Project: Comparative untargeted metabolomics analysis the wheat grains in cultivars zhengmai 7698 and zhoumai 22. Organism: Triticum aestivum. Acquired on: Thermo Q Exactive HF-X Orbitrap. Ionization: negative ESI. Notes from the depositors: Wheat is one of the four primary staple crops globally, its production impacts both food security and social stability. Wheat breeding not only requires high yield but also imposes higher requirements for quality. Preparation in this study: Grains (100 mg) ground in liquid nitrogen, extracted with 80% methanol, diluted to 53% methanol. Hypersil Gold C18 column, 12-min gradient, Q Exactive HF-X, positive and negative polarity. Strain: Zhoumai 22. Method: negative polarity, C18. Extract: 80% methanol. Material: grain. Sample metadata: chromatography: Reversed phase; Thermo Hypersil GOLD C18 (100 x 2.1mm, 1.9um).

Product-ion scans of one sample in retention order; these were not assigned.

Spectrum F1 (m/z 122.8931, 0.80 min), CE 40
peak 112.078 I=100
peak 103.693 I=85
peak 91.638 I=91
peak 84.299 I=93
peak 72.024 I=86
peak 69.026 I=83
peak 56.090 I=80
peak 55.607 I=88

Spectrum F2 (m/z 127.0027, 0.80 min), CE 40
peak 64.100 I=100
peak 59.277 I=100
peak 55.990 I=94

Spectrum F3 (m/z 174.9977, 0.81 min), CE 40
peak 146.960 I=100
peak 118.965 I=30

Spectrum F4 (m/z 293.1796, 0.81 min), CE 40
peak 293.180 I=100
peak 274.884 I=66
peak 207.959 I=18
peak 96.960 I=71
peak 89.024 I=23
peak 82.035 I=16

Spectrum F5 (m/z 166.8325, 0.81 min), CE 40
peak 166.832 I=25
peak 152.011 I=52
peak 139.041 I=6
peak 138.928 I=100
peak 124.016 I=5
peak 123.045 I=8
peak 123.008 I=5
peak 110.935 I=11
peak 108.021 I=8
peak 95.013 I=4

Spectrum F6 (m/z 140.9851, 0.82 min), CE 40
peak 113.060 I=95
peak 107.730 I=93
peak 85.897 I=91
peak 71.121 I=93
peak 62.362 I=100
peak 61.440 I=97
peak 60.048 I=92

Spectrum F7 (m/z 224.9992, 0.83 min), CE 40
peak 225.001 I=35
peak 214.754 I=81
peak 179.057 I=52
peak 157.012 I=37
peak 146.970 I=31
peak 135.082 I=33
peak 101.025 I=31
peak 100.108 I=31
peak 89.024 I=100
peak 83.088 I=29
peak 71.013 I=40
peak 59.013 I=52

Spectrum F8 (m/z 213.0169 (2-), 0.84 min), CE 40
peak 221.561 I=58
peak 221.539 I=79
peak 168.941 I=38
peak 168.926 I=41
peak 157.577 I=32
peak 150.916 I=100
peak 144.992 I=59
peak 93.481 I=30
peak 87.008 I=42
peak 68.165 I=32
peak 62.412 I=27
peak 50.609 I=29

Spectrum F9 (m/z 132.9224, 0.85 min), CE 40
peak 108.718 I=75
peak 90.544 I=100

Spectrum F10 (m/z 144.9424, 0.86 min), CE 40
peak 96.316 I=81
peak 75.525 I=88
peak 62.983 I=89
peak 62.355 I=100
peak 57.057 I=76
peak 56.203 I=93

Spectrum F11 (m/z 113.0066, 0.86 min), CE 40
peak 96.176 I=80
peak 84.948 I=80
peak 68.995 I=100
peak 62.377 I=87
peak 54.204 I=67

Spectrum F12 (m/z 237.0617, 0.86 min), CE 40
peak 180.990 I=70
peak 158.895 I=78
peak 149.099 I=76
peak 86.961 I=100
